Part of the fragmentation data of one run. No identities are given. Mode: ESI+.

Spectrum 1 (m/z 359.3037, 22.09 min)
71.086(100) | 85.101(92) | 95.086(82) | 81.069(61) | 109.101(41) | 97.101(30) | 83.085(28) | 67.053(25) | 123.115(24) | 341.305(23) | 267.270(21) | 69.069(19) | 111.119(16) | 99.118(13)

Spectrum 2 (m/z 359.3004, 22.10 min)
71.085(100) | 95.087(85) | 85.102(76) | 109.099(44) | 81.069(38) | 97.103(29) | 83.086(28) | 69.069(25) | 111.115(25) | 67.054(22) | 99.117(19) | 123.120(17) | 267.272(14) | 137.127(12)

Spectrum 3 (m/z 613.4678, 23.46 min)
335.264(100) | 337.263(69) | 95.093(64) | 596.496(58) | 333.244(57) | 81.066(55) | 149.147(53) | 147.114(51) | 595.480(44) | 281.350(41) | 318.273(39) | 67.053(37) | 411.366(36) | 485.337(36)

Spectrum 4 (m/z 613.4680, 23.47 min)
335.264(100) | 595.489(84) | 109.101(66) | 95.087(65) | 121.101(55) | 337.275(53) | 67.056(51) | 173.145(50) | 503.426(49) | 81.070(44) | 334.238(39) | 596.491(36) | 332.291(35) | 149.127(34)

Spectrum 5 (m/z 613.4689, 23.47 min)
613.473(100) | 335.256(22) | 595.493(18) | 337.281(13) | 109.101(12) | 259.203(11) | 336.257(9) | 489.351(9) | 596.454(7) | 123.119(7) | 543.352(6) | 173.130(6) | 137.139(6) | 324.265(6)

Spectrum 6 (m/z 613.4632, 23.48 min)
335.260(100) | 259.203(82) | 261.221(68) | 595.469(61) | 121.103(54) | 95.092(51) | 337.269(51) | 161.134(49) | 503.401(48) | 109.100(41) | 123.114(39) | 293.266(33) | 531.396(33) | 135.143(31)

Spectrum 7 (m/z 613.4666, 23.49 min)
335.263(100) | 109.105(47) | 121.102(44) | 595.478(42) | 596.483(40) | 259.210(36) | 95.086(34) | 261.222(32) | 336.259(31) | 337.296(28) | 123.114(25) | 81.078(22) | 333.239(22) | 159.113(21)

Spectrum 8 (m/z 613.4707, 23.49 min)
335.262(100) | 595.472(82) | 337.277(64) | 336.261(63) | 611.427(52) | 261.219(49) | 259.206(47) | 95.083(46) | 333.243(40) | 349.270(40) | 219.202(39) | 133.102(34) | 121.098(33) | 105.070(32)

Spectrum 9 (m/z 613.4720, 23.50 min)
613.478(100) | 335.256(19) | 259.209(8) | 595.479(8) | 337.279(8) | 596.453(8) | 336.270(7) | 261.225(7) | 175.145(6) | 261.191(6) | 333.287(5) | 121.103(5) | 119.081(5) | 282.295(5)

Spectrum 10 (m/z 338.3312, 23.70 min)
83.085(100) | 97.100(68) | 69.070(62) | 95.086(42) | 71.084(35) | 114.093(35) | 111.117(31) | 135.121(31) | 81.069(25) | 100.074(25) | 97.063(21) | 86.059(20) | 85.100(19) | 107.083(17)

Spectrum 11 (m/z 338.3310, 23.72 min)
83.086(100) | 97.101(96) | 69.070(81) | 100.076(50) | 111.118(44) | 71.086(42) | 121.101(40) | 109.102(39) | 81.070(38) | 95.084(36) | 114.092(33) | 135.117(32) | 85.101(26) | 97.062(25)

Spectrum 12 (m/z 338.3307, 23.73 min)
83.086(100) | 97.102(92) | 69.070(62) | 95.086(47) | 81.069(39) | 114.092(39) | 111.117(35) | 109.100(31) | 100.077(29) | 111.080(29) | 125.095(27) | 97.063(26) | 85.101(23) | 149.133(22)

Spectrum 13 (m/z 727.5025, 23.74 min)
181.123(100) | 83.048(42) | 182.122(14) | 640.508(6) | 81.067(5) | 135.119(5) | 211.141(5) | 347.686(4)

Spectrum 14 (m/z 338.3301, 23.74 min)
83.086(100) | 97.101(91) | 69.069(74) | 114.091(47) | 95.086(46) | 81.070(45) | 71.085(43) | 85.100(36) | 97.065(34) | 100.077(33) | 111.080(33) | 107.084(31) | 111.117(29) | 121.101(28)

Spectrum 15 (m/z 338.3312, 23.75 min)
83.086(100) | 69.071(71) | 97.101(70) | 100.076(45) | 71.084(41) | 114.091(39) | 95.086(38) | 85.101(36) | 81.069(34) | 121.102(29) | 135.117(28) | 111.082(27) | 109.100(27) | 111.118(25)

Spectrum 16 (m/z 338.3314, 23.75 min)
83.086(100) | 97.101(64) | 69.070(58) | 100.076(39) | 71.086(33) | 81.071(33) | 95.087(32) | 85.102(31) | 109.101(31) | 135.116(30) | 111.117(29) | 111.080(28) | 149.135(27) | 114.092(27)

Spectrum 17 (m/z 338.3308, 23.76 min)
83.085(100) | 97.101(68) | 69.070(62) | 114.091(46) | 100.076(44) | 71.085(43) | 111.118(37) | 125.094(36) | 95.085(32) | 81.070(31) | 111.082(27) | 109.101(26) | 135.119(24) | 86.060(24)

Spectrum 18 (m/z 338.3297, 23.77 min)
83.086(100) | 97.101(91) | 71.085(71) | 69.070(70) | 95.086(62) | 111.116(38) | 81.071(36) | 114.093(35) | 135.114(33) | 109.102(33) | 100.076(32) | 85.100(32) | 97.065(32) | 111.083(31)

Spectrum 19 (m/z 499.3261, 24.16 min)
455.355(100) | 376.256(89)

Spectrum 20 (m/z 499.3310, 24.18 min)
455.359(100) | 376.262(62)

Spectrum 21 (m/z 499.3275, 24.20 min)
455.342(100)

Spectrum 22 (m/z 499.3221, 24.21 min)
455.358(100)

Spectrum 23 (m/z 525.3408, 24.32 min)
204.129(100) | 482.423(95) | 136.132(91)

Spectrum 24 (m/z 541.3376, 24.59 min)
541.345(100) | 303.121(23) | 304.121(6) | 109.146(4)

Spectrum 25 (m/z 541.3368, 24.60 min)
303.121(100) | 304.123(27)

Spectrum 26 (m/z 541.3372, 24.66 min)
303.121(100) | 304.124(32)

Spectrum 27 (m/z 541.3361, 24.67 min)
303.116(100) | 205.043(16) | 304.117(12) | 422.344(12)

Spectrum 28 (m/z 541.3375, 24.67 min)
303.124(100) | 83.053(26) | 304.154(26) | 539.373(22)

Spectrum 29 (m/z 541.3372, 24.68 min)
303.121(100) | 303.209(12) | 304.124(11)

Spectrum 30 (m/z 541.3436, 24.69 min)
303.117(100) | 304.142(21) | 343.106(16)

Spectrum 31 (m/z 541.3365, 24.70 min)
303.122(100) | 304.130(14) | 313.201(13) | 539.525(11)

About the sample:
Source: Eremophila fallax
Acquired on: micrOTOF-Q II
Preparation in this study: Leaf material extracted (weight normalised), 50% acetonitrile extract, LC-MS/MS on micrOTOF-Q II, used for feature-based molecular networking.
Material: leaf extract
Setting: eremean
Phylogenetic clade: ag
Project: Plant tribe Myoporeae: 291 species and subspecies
